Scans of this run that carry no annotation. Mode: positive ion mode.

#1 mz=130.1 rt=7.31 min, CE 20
Ion m/z;Abund (%)
84.0;100
73.1;27

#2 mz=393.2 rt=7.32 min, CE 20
Ion m/z;Abund (%)
155.0;100

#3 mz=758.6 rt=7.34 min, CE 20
Ion m/z;Abund (%)
758.6;100
184.1;66

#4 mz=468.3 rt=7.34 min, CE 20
Ion m/z;Abund (%)
468.3;100
313.3;52
184.1;51
104.1;48
393.2;43
155.0;21
239.2;13

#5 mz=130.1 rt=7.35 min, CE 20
Ion m/z;Abund (%)
84.0;100
130.1;12
85.1;7
73.1;6

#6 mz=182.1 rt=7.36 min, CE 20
Ion m/z;Abund (%)
124.1;100

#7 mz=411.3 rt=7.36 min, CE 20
Ion m/z;Abund (%)
313.3;100

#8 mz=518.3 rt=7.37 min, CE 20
Ion m/z;Abund (%)
104.1;100
184.1;92
518.3;12
86.1;9
502.3;7
459.3;5
504.4;4

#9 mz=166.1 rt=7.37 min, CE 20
Ion m/z;Abund (%)
166.1;100

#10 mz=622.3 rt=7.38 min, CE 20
Ion m/z;Abund (%)
622.3;100
429.2;92

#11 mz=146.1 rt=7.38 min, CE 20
Ion m/z;Abund (%)
84.0;100
130.1;62
72.1;36

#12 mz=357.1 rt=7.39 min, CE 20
Ion m/z;Abund (%)
181.1;100
231.1;62

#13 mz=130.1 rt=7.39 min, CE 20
Ion m/z;Abund (%)
84.0;100
130.1;10

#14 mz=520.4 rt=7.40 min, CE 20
Ion m/z;Abund (%)
184.1;100
104.1;92
520.3;45
506.4;5
518.3;4

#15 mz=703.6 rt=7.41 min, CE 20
Ion m/z;Abund (%)
184.1;100
703.6;36
701.6;9
185.1;5

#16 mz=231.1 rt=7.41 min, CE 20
Ion m/z;Abund (%)
84.0;100
120.1;83

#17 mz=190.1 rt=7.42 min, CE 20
Ion m/z;Abund (%)
130.1;100
84.0;86
131.1;7

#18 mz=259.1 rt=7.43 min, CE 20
Ion m/z;Abund (%)
130.1;100
84.0;34
131.1;5

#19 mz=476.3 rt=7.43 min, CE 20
Ion m/z;Abund (%)
287.2;100
361.3;90
99.0;72
104.1;69
441.2;58
459.3;49
363.3;46
173.0;46

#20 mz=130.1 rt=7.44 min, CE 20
Ion m/z;Abund (%)
84.0;100
130.1;8
85.1;4

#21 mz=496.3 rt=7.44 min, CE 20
Ion m/z;Abund (%)
496.3;100
184.1;97
104.1;71
478.3;6
185.1;4

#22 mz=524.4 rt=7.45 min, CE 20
Ion m/z;Abund (%)
524.4;100
184.1;77
104.1;63
522.4;25
506.4;5
185.1;5
105.1;3

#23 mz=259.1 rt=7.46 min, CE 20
Ion m/z;Abund (%)
130.1;100
84.0;39
131.1;6

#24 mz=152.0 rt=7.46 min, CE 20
Ion m/z;Abund (%)
110.0;100

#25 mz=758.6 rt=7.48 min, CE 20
Ion m/z;Abund (%)
758.6;100
184.1;73

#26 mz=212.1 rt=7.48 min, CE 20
Ion m/z;Abund (%)
212.1;100

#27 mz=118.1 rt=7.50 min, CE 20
Ion m/z;Abund (%)
118.1;100

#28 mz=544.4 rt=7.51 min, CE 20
Ion m/z;Abund (%)
544.3;100
184.1;66
104.1;58

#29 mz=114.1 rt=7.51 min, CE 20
Ion m/z;Abund (%)
70.1;100

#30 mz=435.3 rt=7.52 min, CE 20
Ion m/z;Abund (%)
155.0;100
337.3;77
339.3;66
263.2;61

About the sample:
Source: Homo sapiens
Mass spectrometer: Bruker Impact II QqTOF
Clinical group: compensated NAFLD-related cirrhosis
Material: serum
Method: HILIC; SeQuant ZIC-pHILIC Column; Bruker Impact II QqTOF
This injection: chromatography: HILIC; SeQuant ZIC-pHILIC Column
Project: Cirrhosis-related metabolomics study
